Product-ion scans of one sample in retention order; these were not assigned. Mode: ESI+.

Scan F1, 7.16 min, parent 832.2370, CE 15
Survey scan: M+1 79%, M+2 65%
147.0655/26%, 207.0321/18%, 221.0844/53%, 222.0858/15%, 266.9980/30%, 281.0505/85%, 282.0499/15%, 341.0162/16%, 355.0689/100%, 356.0688/26%

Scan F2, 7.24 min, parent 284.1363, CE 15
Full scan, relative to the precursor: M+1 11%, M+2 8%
100.0764/100%, 112.1090/16%, 147.1502/13%, 178.9632/9%, 179.0854/11%, 190.1422/14%, 198.0780/11%, 239.0901/14%, 250.9731/9%, 267.0028/14%

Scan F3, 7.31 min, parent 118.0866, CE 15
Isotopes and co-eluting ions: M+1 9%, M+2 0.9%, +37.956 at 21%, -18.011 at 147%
102.0902/49%, 118.0875/100%

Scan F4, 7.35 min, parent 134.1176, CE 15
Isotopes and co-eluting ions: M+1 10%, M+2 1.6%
107.0480/28%, 120.9444/21%, 124.0096/100%, 125.0513/17%, 134.1197/37%

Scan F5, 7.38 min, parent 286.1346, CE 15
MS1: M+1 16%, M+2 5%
105.0740/43%, 132.0676/51%, 171.1505/44%, 184.8174/43%, 190.1448/100%, 200.1262/54%, 216.1332/52%, 227.1022/67%, 248.9824/53%, 269.3024/43%

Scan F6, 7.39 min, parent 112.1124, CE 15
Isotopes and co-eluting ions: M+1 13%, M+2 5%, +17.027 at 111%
112.1107/100%

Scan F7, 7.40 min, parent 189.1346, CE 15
101.0769/37%, 119.0688/53%, 120.0449/50%, 144.1146/44%, 162.0541/37%, 162.0876/43%, 162.0926/37%, 172.0868/38%, 176.1073/41%, 189.1324/100%

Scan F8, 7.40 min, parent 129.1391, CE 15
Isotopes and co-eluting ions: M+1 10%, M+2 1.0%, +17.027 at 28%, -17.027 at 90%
110.0928/52%, 112.1139/100%, 113.1157/62%

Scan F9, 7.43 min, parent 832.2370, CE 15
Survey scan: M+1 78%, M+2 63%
147.0658/16%, 207.0336/17%, 221.0844/47%, 266.9994/38%, 281.0503/75%, 282.0505/17%, 341.0169/33%, 355.0691/100%, 356.0694/28%, 357.0674/24%

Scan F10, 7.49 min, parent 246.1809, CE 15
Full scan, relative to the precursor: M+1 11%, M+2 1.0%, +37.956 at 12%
100.0761/44%, 117.1025/100%, 118.0851/4%, 118.1042/5%, 246.1806/25%

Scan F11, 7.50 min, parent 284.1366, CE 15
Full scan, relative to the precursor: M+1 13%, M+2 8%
100.0762/100%, 101.0803/16%, 112.1113/22%, 155.9671/20%, 190.1433/17%, 198.9218/15%, 203.1436/15%, 228.1389/23%, 243.1891/16%, 257.1238/17%

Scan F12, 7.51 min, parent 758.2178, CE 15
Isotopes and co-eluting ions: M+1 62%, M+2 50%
147.0661/29%, 207.0322/21%, 221.0837/24%, 281.0514/100%, 282.0509/22%, 283.0478/13%, 341.0154/31%, 341.0215/15%, 415.0340/15%, 429.0883/17%

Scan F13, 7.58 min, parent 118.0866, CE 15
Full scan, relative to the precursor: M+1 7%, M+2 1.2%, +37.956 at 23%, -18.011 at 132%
100.9914/100%, 118.0868/49%

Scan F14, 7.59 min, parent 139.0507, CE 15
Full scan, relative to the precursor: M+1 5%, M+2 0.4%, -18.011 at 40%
116.9582/9%, 121.0403/100%, 121.1524/6%, 139.0516/7%

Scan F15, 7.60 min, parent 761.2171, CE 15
147.0658/33%, 207.0324/30%, 221.0827/40%, 281.0499/100%, 282.0507/60%, 283.0482/77%, 284.0489/24%, 341.0150/27%, 342.0156/28%, 343.0145/40%

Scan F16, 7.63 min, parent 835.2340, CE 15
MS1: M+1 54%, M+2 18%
147.0663/45%, 221.0864/43%, 266.9983/39%, 281.0511/90%, 282.0493/47%, 283.0487/67%, 355.0690/100%, 356.0716/94%, 357.0672/96%, 358.0651/53%

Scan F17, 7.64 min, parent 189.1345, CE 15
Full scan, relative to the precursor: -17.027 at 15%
100.0765/44%, 106.0718/40%, 115.0054/100%, 134.0599/73%, 150.0995/44%, 158.0943/70%, 163.0987/51%, 171.0591/59%, 172.0380/41%, 177.1174/67%

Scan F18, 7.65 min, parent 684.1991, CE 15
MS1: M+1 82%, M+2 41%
147.0668/20%, 207.0290/28%, 221.0835/30%, 267.0002/38%, 341.0171/100%, 342.0192/51%, 355.0667/33%, 400.9804/21%, 429.0861/32%, 431.0854/19%

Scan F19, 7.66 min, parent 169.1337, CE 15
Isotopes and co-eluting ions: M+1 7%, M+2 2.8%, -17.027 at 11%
112.9258/58%, 136.0995/100%, 151.0893/90%, 152.0806/55%

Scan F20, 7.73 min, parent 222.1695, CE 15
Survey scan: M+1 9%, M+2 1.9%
122.0610/46%, 137.0845/44%, 145.0869/36%, 163.0874/73%, 179.1165/30%, 204.1122/43%, 207.1551/76%, 207.1857/83%, 208.1509/30%, 222.1721/100%

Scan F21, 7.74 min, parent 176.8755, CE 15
103.9578/69%, 105.8642/40%, 120.0809/40%, 120.9824/100%, 121.9848/38%, 122.9814/39%, 131.0908/46%, 160.1121/69%, 165.0677/85%, 166.1485/77%

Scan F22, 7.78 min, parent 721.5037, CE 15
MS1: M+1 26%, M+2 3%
144.9269/40%, 175.1335/36%, 227.1979/52%, 379.1652/37%, 645.0709/55%, 664.3851/45%, 664.5633/40%, 697.4830/39%, 702.2520/57%, 721.4931/100%

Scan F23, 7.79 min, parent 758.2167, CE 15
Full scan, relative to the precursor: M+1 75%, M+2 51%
147.0663/19%, 207.0323/11%, 221.0839/20%, 281.0498/100%, 282.0514/41%, 326.9666/11%, 341.0169/51%, 343.0156/12%, 355.0713/28%, 415.0353/15%

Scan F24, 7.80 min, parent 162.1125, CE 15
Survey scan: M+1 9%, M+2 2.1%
101.0099/71%, 102.0935/42%, 110.0927/95%, 123.0762/84%, 137.0383/47%, 138.9962/37%, 149.0791/100%, 162.1095/58%

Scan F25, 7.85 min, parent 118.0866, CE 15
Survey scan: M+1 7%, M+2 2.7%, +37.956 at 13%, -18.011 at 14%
118.0868/100%

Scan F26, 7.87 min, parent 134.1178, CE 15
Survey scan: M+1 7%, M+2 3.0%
120.0813/51%, 134.1191/100%

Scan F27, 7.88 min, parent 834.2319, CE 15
221.0814/58%, 221.0863/36%, 281.0491/100%, 283.0508/26%, 341.0152/29%, 342.0169/27%, 355.0688/77%, 356.0698/73%, 357.0703/35%, 834.2370/38%

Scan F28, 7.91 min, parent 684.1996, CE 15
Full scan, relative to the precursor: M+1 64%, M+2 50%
147.0645/17%, 207.0309/26%, 221.0832/45%, 267.0007/17%, 281.0515/34%, 341.0166/100%, 342.0206/34%, 355.0638/21%, 400.9826/19%, 429.0861/34%

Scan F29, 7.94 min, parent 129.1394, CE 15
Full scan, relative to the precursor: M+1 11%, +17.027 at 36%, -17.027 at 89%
113.1171/100%

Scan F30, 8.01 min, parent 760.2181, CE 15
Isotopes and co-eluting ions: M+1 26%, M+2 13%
221.0842/38%, 222.0850/18%, 281.0501/100%, 282.0510/49%, 283.0479/35%, 341.0168/34%, 342.0183/23%, 343.0132/30%, 415.0353/16%, 416.0328/15%

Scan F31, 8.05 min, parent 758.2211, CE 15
147.0659/20%, 207.0313/17%, 221.0833/19%, 281.0499/100%, 282.0507/25%, 326.9644/19%, 341.0174/55%, 355.0664/19%, 415.0391/19%, 758.2131/15%

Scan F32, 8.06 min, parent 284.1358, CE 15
165.1288/73%, 169.0631/36%, 171.0689/58%, 185.0397/33%, 190.1380/35%, 190.1465/66%, 199.1203/45%, 238.1159/43%, 250.1596/39%, 250.9651/100%

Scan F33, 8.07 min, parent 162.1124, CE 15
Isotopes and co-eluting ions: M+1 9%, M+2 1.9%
102.0930/100%, 103.0409/53%, 105.0339/78%, 121.0887/43%, 121.1027/39%, 122.9769/48%, 122.9811/54%, 145.1002/57%, 149.0439/43%, 162.1152/43%

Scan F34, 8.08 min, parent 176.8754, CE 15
107.0481/44%, 109.0773/30%, 117.0584/59%, 120.0819/43%, 120.0878/33%, 121.0837/33%, 148.0553/30%, 158.9501/38%, 160.0775/41%, 165.1362/100%

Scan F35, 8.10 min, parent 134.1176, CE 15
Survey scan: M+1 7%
108.0567/53%, 108.0650/53%, 113.0638/44%, 114.1236/70%, 119.8671/100%, 125.0291/44%, 134.1180/82%

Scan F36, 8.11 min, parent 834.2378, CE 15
207.0313/43%, 221.0845/60%, 266.9978/37%, 281.0457/51%, 281.0526/50%, 282.0493/45%, 283.0444/65%, 341.0153/37%, 355.0689/100%, 357.0653/54%

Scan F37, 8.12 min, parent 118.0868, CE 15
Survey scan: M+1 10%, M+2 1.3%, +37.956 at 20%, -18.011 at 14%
118.0858/100%

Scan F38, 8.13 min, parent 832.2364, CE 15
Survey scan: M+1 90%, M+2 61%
207.0306/24%, 221.0847/66%, 266.9982/27%, 281.0513/100%, 341.0169/27%, 342.0168/18%, 355.0649/56%, 355.0721/80%, 356.0703/42%, 357.0624/24%

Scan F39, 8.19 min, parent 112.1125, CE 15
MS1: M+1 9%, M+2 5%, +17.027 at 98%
112.1116/100%

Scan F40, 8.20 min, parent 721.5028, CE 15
176.8744/49%, 225.2110/65%, 227.2031/42%, 433.6867/66%, 444.5068/54%, 519.2095/46%, 535.4620/38%, 628.6901/51%, 660.3143/100%, 721.5046/54%

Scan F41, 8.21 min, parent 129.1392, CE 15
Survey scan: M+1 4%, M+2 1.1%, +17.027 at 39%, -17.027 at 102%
100.4398/42%, 105.3094/70%, 112.1122/100%

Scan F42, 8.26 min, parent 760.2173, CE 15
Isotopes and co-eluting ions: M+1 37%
147.0668/39%, 207.0330/38%, 221.0829/46%, 281.0457/51%, 281.0528/61%, 282.0502/100%, 283.0463/47%, 341.0125/23%, 343.0155/33%, 760.2112/25%

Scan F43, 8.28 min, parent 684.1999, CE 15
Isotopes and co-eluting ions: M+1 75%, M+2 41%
147.0665/32%, 207.0322/28%, 221.0869/50%, 281.0529/29%, 341.0165/100%, 342.0170/50%, 343.0102/17%, 355.0666/27%, 429.0871/63%, 430.0835/22%

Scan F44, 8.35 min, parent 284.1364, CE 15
155.1173/31%, 155.1241/46%, 160.0422/40%, 183.0794/30%, 190.1439/100%, 208.0914/66%, 209.0185/28%, 209.0916/58%, 213.2105/28%, 268.1281/48%

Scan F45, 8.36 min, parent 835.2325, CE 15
147.0660/27%, 207.0302/27%, 221.0832/56%, 281.0489/51%, 282.0498/45%, 283.0481/47%, 341.0164/32%, 355.0688/100%, 356.0694/63%, 357.0667/47%

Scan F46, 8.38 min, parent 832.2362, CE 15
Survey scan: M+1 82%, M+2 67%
147.0659/29%, 207.0330/23%, 221.0844/51%, 266.9985/37%, 281.0515/77%, 282.0498/23%, 341.0167/34%, 355.0693/100%, 356.0690/37%, 429.0873/13%

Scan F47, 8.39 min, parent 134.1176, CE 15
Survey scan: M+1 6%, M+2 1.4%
108.3209/28%, 127.4799/26%, 129.6628/61%, 134.1185/100%

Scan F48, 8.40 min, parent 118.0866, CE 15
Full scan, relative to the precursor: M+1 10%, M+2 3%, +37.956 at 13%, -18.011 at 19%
102.0916/73%, 106.0659/37%, 118.0870/100%

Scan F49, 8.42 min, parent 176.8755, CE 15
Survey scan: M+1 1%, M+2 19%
117.0489/39%, 118.0607/40%, 131.0614/40%, 133.0536/45%, 147.0797/36%, 148.0931/35%, 148.1168/34%, 165.1390/100%, 166.0766/42%, 166.1470/34%

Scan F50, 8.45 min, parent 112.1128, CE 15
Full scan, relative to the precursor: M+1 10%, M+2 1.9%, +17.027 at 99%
112.1127/100%

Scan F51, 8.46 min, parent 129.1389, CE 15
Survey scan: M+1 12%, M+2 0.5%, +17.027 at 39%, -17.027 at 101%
100.0183/58%, 103.0543/44%, 112.1107/100%, 115.1462/50%

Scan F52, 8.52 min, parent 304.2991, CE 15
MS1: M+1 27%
160.0972/6%, 183.1124/9%, 188.1041/7%, 212.2366/77%, 213.2407/10%, 262.1743/5%, 262.1793/14%, 265.0231/6%, 272.1630/6%, 304.2975/100%

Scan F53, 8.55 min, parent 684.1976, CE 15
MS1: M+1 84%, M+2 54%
147.0655/33%, 207.0321/52%, 221.0840/55%, 266.9998/35%, 341.0175/100%, 342.0125/23%, 343.0164/29%, 355.0676/45%, 429.0880/59%, 430.0923/23%

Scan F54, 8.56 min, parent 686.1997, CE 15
147.0659/28%, 207.0316/33%, 209.0291/23%, 221.0830/29%, 221.0899/23%, 341.0195/77%, 342.0182/100%, 343.0183/48%, 355.0707/31%, 429.0899/34%

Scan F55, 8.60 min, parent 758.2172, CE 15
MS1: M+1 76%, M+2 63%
147.0656/32%, 207.0327/18%, 221.0839/31%, 266.9975/18%, 281.0503/100%, 326.9655/18%, 341.0173/47%, 355.0700/15%, 429.0872/19%, 758.2194/14%

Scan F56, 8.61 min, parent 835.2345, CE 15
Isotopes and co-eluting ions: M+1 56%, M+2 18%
147.0648/35%, 207.0323/31%, 221.0847/89%, 281.0491/93%, 282.0534/41%, 283.0486/42%, 355.0692/100%, 356.0657/32%, 356.0739/56%, 357.0682/97%

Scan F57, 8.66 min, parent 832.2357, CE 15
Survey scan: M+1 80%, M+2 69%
147.0658/17%, 207.0328/19%, 221.0841/44%, 266.9991/25%, 281.0504/78%, 282.0508/15%, 326.9653/15%, 341.0177/20%, 355.0690/100%, 356.0693/33%

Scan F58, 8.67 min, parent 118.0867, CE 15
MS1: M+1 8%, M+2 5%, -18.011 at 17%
114.3093/92%, 118.0842/100%, 118.0887/69%

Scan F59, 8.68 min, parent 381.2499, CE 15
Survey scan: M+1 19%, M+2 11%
115.0875/30%, 120.0830/31%, 191.1510/51%, 211.1793/100%, 240.2290/27%, 240.2339/24%, 322.2112/31%, 323.3480/28%, 324.9857/30%, 347.2372/26%

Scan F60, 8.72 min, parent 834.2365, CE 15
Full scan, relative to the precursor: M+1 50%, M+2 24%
207.0324/27%, 221.0833/58%, 266.9988/49%, 281.0508/92%, 282.0530/28%, 283.0486/44%, 341.0155/39%, 355.0680/100%, 356.0698/79%, 357.0672/71%

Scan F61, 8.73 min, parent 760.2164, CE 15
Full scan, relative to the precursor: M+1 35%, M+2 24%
147.0682/15%, 207.0313/18%, 221.0841/43%, 281.0499/100%, 282.0508/66%, 283.0477/43%, 341.0170/45%, 342.0177/27%, 343.0147/31%, 355.0674/16%

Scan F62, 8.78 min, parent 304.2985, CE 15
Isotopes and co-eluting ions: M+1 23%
112.1116/8%, 168.0978/6%, 178.0722/5%, 188.1097/5%, 212.2370/100%, 213.2421/13%, 246.1499/6%, 262.1793/11%, 290.1697/6%, 304.2973/74%

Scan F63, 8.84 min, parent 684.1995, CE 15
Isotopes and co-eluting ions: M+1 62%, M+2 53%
147.0668/24%, 207.0329/41%, 221.0845/41%, 266.9984/31%, 281.0485/16%, 341.0178/100%, 342.0196/24%, 343.0136/18%, 355.0688/31%, 429.0841/29%

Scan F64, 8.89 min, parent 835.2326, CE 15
147.0668/35%, 221.0846/77%, 222.0866/39%, 266.9959/43%, 281.0504/99%, 282.0517/73%, 283.0542/46%, 355.0691/100%, 356.0711/59%, 357.0701/54%

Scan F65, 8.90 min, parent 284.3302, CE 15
108.0453/14%, 113.0353/11%, 160.0735/12%, 177.1320/15%, 184.1669/11%, 191.1247/11%, 239.0865/17%, 249.1198/11%, 250.9595/11%, 284.3299/100%

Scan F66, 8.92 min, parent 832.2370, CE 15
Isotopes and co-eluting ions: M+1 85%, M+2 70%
147.0659/19%, 207.0321/18%, 221.0837/54%, 266.9990/35%, 281.0508/79%, 282.0498/19%, 326.9658/12%, 341.0168/30%, 355.0693/100%, 356.0685/28%

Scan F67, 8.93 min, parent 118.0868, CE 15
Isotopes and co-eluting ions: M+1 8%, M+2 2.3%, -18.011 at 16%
118.2561/100%

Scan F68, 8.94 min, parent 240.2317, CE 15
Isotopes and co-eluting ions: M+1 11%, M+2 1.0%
107.0581/48%, 122.0806/91%, 123.0803/60%, 148.1143/48%, 192.0043/48%, 193.1113/100%, 200.0899/53%, 207.1482/55%, 211.8305/57%, 240.2347/91%

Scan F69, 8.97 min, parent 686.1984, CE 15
221.0804/22%, 221.0872/26%, 222.0851/31%, 266.9958/37%, 267.9988/26%, 341.0160/100%, 342.0194/24%, 343.0155/76%, 430.0879/29%, 686.1942/31%

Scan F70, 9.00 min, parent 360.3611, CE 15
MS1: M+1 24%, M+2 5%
115.9967/17%, 119.0865/15%, 127.9184/17%, 135.0928/14%, 205.8832/16%, 268.2929/28%, 268.2989/100%, 279.0570/17%, 326.3027/13%, 360.3641/50%

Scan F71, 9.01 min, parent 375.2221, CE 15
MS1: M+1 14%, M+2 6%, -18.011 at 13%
104.8929/34%, 109.1315/13%, 117.1010/27%, 170.0985/15%, 187.1059/25%, 246.1826/49%, 251.9622/12%, 274.1491/14%, 292.1811/24%, 375.2227/100%

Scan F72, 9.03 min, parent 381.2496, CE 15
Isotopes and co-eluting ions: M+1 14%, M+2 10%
106.0637/48%, 131.0630/58%, 133.0479/56%, 161.1310/56%, 172.1147/61%, 210.1101/100%, 240.2306/76%, 257.7359/59%, 324.2228/71%, 341.0125/83%

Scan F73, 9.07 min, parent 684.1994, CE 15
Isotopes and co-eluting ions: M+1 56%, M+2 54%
147.0659/24%, 207.0314/42%, 221.0845/34%, 266.9983/36%, 281.0484/25%, 341.0178/100%, 342.0173/47%, 343.0142/23%, 355.0679/32%, 429.0857/46%

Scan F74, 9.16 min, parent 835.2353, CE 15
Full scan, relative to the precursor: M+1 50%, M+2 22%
147.0666/49%, 207.0328/38%, 221.0837/60%, 266.9987/45%, 281.0496/85%, 282.0518/38%, 283.0496/78%, 355.0698/100%, 356.0678/73%, 357.0671/83%

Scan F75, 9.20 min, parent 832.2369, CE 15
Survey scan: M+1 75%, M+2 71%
147.0659/23%, 207.0323/25%, 221.0848/46%, 266.9980/32%, 281.0500/83%, 282.0507/18%, 341.0179/30%, 355.0687/100%, 356.0693/34%, 357.0681/22%

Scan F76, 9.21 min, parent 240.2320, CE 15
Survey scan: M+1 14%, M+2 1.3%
122.0800/31%, 125.0050/42%, 170.0972/25%, 177.1003/36%, 178.1485/25%, 184.1090/41%, 194.1129/22%, 195.1113/100%, 214.0712/23%, 226.0843/39%

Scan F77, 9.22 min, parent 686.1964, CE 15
123.9845/100%, 147.0652/35%, 221.0860/43%, 222.0849/30%, 266.9974/35%, 341.0152/65%, 342.0169/70%, 343.0080/28%, 343.0164/44%, 431.0871/42%

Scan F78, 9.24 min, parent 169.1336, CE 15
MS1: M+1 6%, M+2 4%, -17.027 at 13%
105.0711/42%, 108.0681/58%, 124.0525/44%, 127.0509/34%, 129.0556/100%, 136.1115/42%, 140.0559/41%, 140.1077/40%, 143.0723/48%, 169.1367/78%

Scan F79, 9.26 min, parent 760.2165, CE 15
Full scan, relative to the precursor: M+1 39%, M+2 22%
147.0644/25%, 207.0320/25%, 221.0844/40%, 222.0846/22%, 281.0495/100%, 282.0526/54%, 283.0491/53%, 341.0128/24%, 342.0183/32%, 760.2123/28%

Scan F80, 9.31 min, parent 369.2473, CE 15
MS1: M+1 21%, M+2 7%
160.1260/13%, 162.0949/13%, 213.1196/12%, 241.1527/15%, 266.9990/20%, 268.2628/100%, 285.1361/11%, 324.3268/27%, 328.9648/12%, 369.2463/77%

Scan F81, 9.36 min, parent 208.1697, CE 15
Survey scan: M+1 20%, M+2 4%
148.0750/8%, 150.0681/7%, 162.0901/16%, 176.1061/22%, 177.1175/16%, 178.1226/23%, 178.1274/7%, 192.1396/100%, 193.1441/67%, 208.1700/80%

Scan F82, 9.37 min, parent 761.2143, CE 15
147.0663/24%, 223.0838/22%, 281.0503/100%, 282.0501/81%, 283.0491/45%, 341.0184/27%, 342.0197/20%, 343.0157/43%, 355.0688/22%, 431.0877/25%

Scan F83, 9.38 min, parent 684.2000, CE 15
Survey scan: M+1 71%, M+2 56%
207.0322/39%, 221.0843/38%, 267.0026/17%, 281.0486/16%, 341.0171/100%, 342.0175/37%, 343.0148/23%, 355.0683/48%, 429.0814/25%, 429.0897/20%

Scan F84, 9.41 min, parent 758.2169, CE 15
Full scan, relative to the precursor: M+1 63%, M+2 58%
147.0657/24%, 207.0325/16%, 221.0843/28%, 267.0003/14%, 281.0504/100%, 282.0528/22%, 326.9657/15%, 341.0167/43%, 342.0179/17%, 355.0694/16%

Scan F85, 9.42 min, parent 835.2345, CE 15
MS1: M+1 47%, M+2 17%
147.0650/45%, 221.0820/50%, 223.0835/31%, 281.0490/73%, 282.0512/53%, 283.0487/42%, 341.0159/33%, 355.0701/91%, 356.0687/47%, 357.0673/100%

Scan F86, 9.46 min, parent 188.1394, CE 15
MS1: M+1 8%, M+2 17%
103.0544/58%, 119.0875/33%, 129.0705/35%, 143.1205/82%, 146.0753/42%, 149.0496/65%, 149.8508/42%, 149.9940/38%, 162.0928/100%, 173.0924/65%

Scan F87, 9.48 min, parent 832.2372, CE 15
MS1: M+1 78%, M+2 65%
147.0660/20%, 221.0833/49%, 266.9948/14%, 267.0015/26%, 281.0498/66%, 282.0511/22%, 341.0169/29%, 355.0691/100%, 356.0695/33%, 357.0670/20%

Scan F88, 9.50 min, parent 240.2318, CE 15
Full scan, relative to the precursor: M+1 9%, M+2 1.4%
112.1135/56%, 126.0892/54%, 135.0959/52%, 148.0825/49%, 149.0997/59%, 177.1038/100%, 193.1068/87%, 231.7647/55%, 240.2281/95%, 240.2347/88%

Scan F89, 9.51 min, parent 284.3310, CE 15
147.0951/13%, 176.1287/18%, 177.1402/13%, 183.1124/18%, 190.1467/19%, 250.9623/15%, 252.9493/21%, 265.1561/13%, 267.0001/14%, 284.3315/100%

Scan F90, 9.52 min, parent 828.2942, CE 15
162.0761/29%, 207.0343/19%, 221.0852/41%, 222.0983/18%, 267.0013/15%, 281.0495/41%, 342.1387/39%, 355.0685/100%, 400.9868/15%, 415.0350/16%

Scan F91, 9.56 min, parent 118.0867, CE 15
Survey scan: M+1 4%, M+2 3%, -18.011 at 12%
118.0897/100%

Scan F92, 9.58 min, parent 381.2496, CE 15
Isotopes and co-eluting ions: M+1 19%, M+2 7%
183.1785/76%, 212.1073/61%, 240.2321/62%, 247.1523/62%, 250.7661/57%, 267.1109/66%, 324.9835/72%, 328.0404/57%, 341.0153/100%, 363.2307/97%

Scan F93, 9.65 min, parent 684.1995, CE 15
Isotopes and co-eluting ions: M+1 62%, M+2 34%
147.0657/30%, 207.0321/50%, 221.0853/33%, 266.9976/23%, 281.0504/22%, 341.0176/100%, 342.0167/32%, 343.0146/25%, 355.0664/41%, 429.0900/40%

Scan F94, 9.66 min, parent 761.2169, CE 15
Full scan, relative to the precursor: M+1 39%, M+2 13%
147.0645/53%, 207.0323/58%, 221.0846/51%, 281.0491/96%, 282.0522/100%, 283.0453/88%, 283.0534/65%, 341.0176/49%, 343.0143/58%, 417.0336/37%

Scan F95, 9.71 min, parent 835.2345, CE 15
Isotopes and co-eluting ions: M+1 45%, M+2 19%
147.0653/24%, 221.0842/38%, 266.9974/25%, 281.0485/57%, 282.0512/35%, 283.0512/37%, 341.0199/25%, 355.0689/100%, 356.0705/49%, 357.0663/67%

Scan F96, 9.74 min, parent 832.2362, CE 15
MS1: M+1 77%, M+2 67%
147.0656/20%, 207.0318/15%, 221.0849/44%, 266.9992/32%, 281.0504/66%, 282.0500/21%, 283.0486/12%, 341.0172/25%, 355.0686/100%, 356.0703/26%

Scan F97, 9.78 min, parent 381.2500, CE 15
130.0880/48%, 136.0632/88%, 240.2339/100%, 272.1902/56%, 275.1744/63%, 300.2156/50%, 320.1551/42%, 324.3197/44%, 324.3306/66%, 381.2468/53%

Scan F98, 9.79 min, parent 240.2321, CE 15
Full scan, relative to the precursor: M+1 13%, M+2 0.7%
135.1201/34%, 138.0544/26%, 140.0251/26%, 155.0875/27%, 178.1077/22%, 183.1026/47%, 184.1166/29%, 194.1148/26%, 240.2287/100%, 240.2345/52%

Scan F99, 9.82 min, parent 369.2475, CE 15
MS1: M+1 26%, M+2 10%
115.0950/10%, 241.1530/25%, 248.9873/14%, 250.9666/14%, 266.9942/12%, 267.0012/25%, 268.2626/69%, 297.9257/10%, 324.3284/12%, 369.2474/100%

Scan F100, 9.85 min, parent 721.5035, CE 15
129.1047/73%, 176.8786/62%, 200.1165/64%, 205.1548/94%, 497.2163/74%, 534.3551/80%, 632.3333/65%, 676.9965/83%, 716.3564/94%, 721.5100/100%

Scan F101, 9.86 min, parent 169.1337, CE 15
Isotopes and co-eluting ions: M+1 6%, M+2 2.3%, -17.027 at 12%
109.0760/39%, 111.0571/46%, 111.0897/51%, 136.1138/100%, 140.1051/54%, 154.0720/49%, 157.0765/48%, 169.1308/57%

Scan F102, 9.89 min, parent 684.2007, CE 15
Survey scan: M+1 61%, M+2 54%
147.0681/18%, 207.0322/57%, 221.0832/43%, 281.0514/36%, 341.0175/100%, 342.0168/41%, 343.0145/18%, 355.0683/46%, 429.0876/50%, 430.0872/24%

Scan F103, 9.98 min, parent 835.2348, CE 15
221.0840/41%, 266.9979/35%, 268.9965/27%, 281.0489/80%, 283.0463/31%, 341.0165/24%, 343.0158/27%, 355.0690/100%, 356.0694/64%, 357.0643/29%

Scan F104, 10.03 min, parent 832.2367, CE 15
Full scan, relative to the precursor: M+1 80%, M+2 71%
147.0659/12%, 207.0321/18%, 221.0843/47%, 222.0851/12%, 266.9981/28%, 281.0502/75%, 282.0516/17%, 341.0172/20%, 355.0689/100%, 356.0702/36%

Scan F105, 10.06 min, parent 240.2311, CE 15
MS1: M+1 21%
117.0721/29%, 158.0614/25%, 166.1012/19%, 167.1163/18%, 169.1783/19%, 182.1290/18%, 193.0748/33%, 199.0550/22%, 210.1161/18%, 240.2334/100%

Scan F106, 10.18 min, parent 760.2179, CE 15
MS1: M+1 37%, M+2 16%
147.0659/35%, 207.0323/34%, 221.0859/39%, 222.0847/24%, 266.9978/19%, 281.0507/100%, 282.0492/38%, 282.0557/20%, 283.0486/58%, 341.0172/42%

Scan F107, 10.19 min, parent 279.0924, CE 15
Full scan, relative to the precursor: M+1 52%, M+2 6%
128.0638/4%, 171.0347/10%, 173.0516/13%, 183.0377/5%, 201.0463/100%, 202.0504/17%, 279.0911/32%

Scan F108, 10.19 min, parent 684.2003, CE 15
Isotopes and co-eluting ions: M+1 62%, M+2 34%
147.0659/30%, 207.0331/33%, 221.0849/28%, 267.0005/31%, 281.0506/29%, 324.9862/20%, 341.0159/100%, 355.0715/25%, 429.0918/41%, 684.1974/21%

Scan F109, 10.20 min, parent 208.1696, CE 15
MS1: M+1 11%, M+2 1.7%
137.0845/10%, 162.0924/13%, 176.1050/31%, 177.1174/14%, 178.1228/29%, 178.1276/18%, 192.1387/100%, 193.1448/67%, 194.1458/14%, 208.1708/93%

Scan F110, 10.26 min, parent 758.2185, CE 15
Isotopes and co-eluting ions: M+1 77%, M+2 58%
147.0657/21%, 221.0840/27%, 281.0500/100%, 282.0508/19%, 326.9632/14%, 341.0172/43%, 342.0164/14%, 355.0678/16%, 415.0362/17%, 429.0866/18%

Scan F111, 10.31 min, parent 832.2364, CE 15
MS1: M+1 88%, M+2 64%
147.0656/20%, 207.0322/16%, 221.0849/51%, 222.0845/14%, 266.9987/28%, 281.0499/70%, 282.0508/23%, 341.0186/23%, 355.0697/100%, 356.0699/34%

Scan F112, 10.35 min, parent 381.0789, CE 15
116.0720/66%, 136.0586/97%, 143.0819/57%, 162.0754/62%, 240.2317/73%, 250.1612/48%, 252.0756/100%, 324.9838/58%, 330.1464/57%, 366.2708/49%

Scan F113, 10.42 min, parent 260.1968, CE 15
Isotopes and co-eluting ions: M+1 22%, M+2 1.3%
100.0754/100%, 101.0816/68%, 140.0741/58%, 144.1011/87%, 156.0613/55%, 161.0702/83%, 183.0470/63%, 187.1096/73%, 196.0922/56%, 225.0828/72%

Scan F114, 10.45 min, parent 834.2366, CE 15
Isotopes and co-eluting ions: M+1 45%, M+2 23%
207.0304/17%, 221.0843/49%, 267.0013/18%, 281.0504/79%, 282.0527/25%, 341.0179/22%, 355.0692/100%, 356.0693/57%, 357.0646/20%, 357.0729/17%

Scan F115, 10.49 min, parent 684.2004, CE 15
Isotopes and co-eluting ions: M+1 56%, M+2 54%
207.0317/41%, 221.0830/34%, 266.9988/43%, 281.0500/29%, 341.0173/100%, 342.0161/32%, 343.0143/19%, 355.0666/18%, 429.0864/41%, 430.0851/14%

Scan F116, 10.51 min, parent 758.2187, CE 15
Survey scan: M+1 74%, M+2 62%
147.0663/25%, 207.0320/16%, 221.0845/22%, 281.0503/100%, 282.0517/24%, 326.9667/15%, 341.0165/47%, 355.0675/15%, 415.0373/14%, 758.2156/18%

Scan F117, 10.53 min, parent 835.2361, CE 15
221.0847/65%, 281.0511/85%, 282.0513/35%, 283.0480/25%, 343.0125/33%, 355.0678/84%, 356.0696/49%, 357.0646/100%, 358.0680/28%, 835.2389/28%

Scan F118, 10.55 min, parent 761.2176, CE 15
147.0655/23%, 207.0321/31%, 208.0348/21%, 281.0490/100%, 282.0461/28%, 282.0539/46%, 283.0496/50%, 341.0170/29%, 343.0156/54%, 761.2275/19%

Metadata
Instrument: Waters SYNAPT G2-S
